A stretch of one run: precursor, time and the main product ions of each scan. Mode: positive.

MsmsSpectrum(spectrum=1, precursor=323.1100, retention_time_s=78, mass=np.array([145.0265,146.0289,149.0583,171.0642,177.0508,190.8165,223.9276,234.0633,234.1133,254.8845,279.0903,281.0802,317.1289,323.1109]), abundance=np.array([46,12,24,13,53,14,15,12,27,11,16,20,16,100]))

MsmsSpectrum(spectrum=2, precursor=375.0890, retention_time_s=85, mass=np.array([151.0392,163.0371,203.0498,245.0605,269.1048,288.1090,289.0517,290.0516,329.1205,330.1262,354.8865,373.1120,373.1711,375.0940]), abundance=np.array([7,8,4,12,5,5,70,9,26,6,7,100,13,67]))

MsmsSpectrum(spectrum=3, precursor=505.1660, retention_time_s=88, mass=np.array([175.0403,177.0552,234.9884,265.1523,266.1583,271.1163,281.0679,311.1109,316.1495,343.1089,349.0520,374.0387,503.1872,505.1684]), abundance=np.array([6,19,4,25,4,6,7,18,4,6,4,4,7,100]))

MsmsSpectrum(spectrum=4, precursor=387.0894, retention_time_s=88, mass=np.array([145.0489,168.0665,177.0535,178.0567,207.1034,230.0989,279.0734,284.8535,359.1073,363.2547,369.3888,385.0594,385.1333,387.0876]), abundance=np.array([28,26,100,23,19,19,23,19,19,21,19,28,64,79]))

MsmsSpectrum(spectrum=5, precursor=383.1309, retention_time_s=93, mass=np.array([81.0330,97.0638,105.0236,145.0305,149.0634,151.0359,167.1094,177.0222,177.0536,185.0415,225.0176,357.0138,372.0934,383.1310]), abundance=np.array([10,8,10,14,11,9,8,13,40,8,9,9,15,100]))

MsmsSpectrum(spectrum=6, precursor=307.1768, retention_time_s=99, mass=np.array([145.0248,145.0966,150.9680,163.0677,174.9737,177.0520,179.0126,198.9657,204.8845,207.0724,208.0298,222.0141,282.9822,307.1727]), abundance=np.array([29,20,20,13,16,100,14,13,14,14,24,16,17,75]))

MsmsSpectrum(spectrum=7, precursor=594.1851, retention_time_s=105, mass=np.array([147.0458,157.0414,175.0382,176.0439,177.0540,178.0596,207.0648,208.0677,209.0735,337.1055,351.1034,369.1185,370.1177,594.1813]), abundance=np.array([6,3,25,2,11,5,100,17,3,8,7,21,5,10]))

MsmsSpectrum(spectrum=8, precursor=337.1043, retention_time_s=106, mass=np.array([97.0219,188.0690,211.0381,253.0438,253.2000,258.9009,273.0349,279.0330,282.0122,294.9181,307.0771,309.9001,312.9264,337.1074]), abundance=np.array([5,6,5,6,6,5,5,5,5,8,5,6,7,100]))

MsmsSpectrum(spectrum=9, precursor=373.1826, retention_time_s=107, mass=np.array([85.0198,105.0304,119.0069,127.0376,144.9741,150.0638,177.0535,195.0684,236.9907,249.1296,339.7496,354.8729,371.1706,373.1849]), abundance=np.array([6,6,5,7,6,7,28,13,5,7,7,7,31,100]))

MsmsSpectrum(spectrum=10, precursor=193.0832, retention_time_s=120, mass=np.array([143.0271,151.0059,152.9533,161.0349,161.0593,168.9755,170.0405,174.9705,177.0568,181.0696,193.0811]), abundance=np.array([8,6,4,7,6,8,11,4,7,7,100]))

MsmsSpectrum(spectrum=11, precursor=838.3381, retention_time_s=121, mass=np.array([175.0776,199.0552,225.0955,252.0951,257.1412,286.1184,324.1571,465.1046,585.2363,662.5947,810.3470,820.3083,820.3611,838.3417]), abundance=np.array([5,5,12,8,12,5,5,5,6,5,5,6,5,100]))

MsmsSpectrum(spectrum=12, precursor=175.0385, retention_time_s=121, mass=np.array([91.0530,113.9831,120.9811,128.0481,131.0505,132.0519,139.0440,148.0637,155.0289,156.9795,165.0142,166.0356,167.0167,173.0369]), abundance=np.array([58,18,21,16,29,16,25,15,65,20,23,32,35,100]))

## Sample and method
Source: Citrus sinensis
Instrument: maXis 4G
Preparation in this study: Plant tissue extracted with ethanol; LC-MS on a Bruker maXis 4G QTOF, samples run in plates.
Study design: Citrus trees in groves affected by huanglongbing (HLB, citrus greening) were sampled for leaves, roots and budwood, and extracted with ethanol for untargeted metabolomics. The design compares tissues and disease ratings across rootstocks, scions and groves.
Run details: hlb disease rating: 3; material: Budwood; genotype: rootstock: Sour Orange; strain: Parson Brown; health: Sick
Data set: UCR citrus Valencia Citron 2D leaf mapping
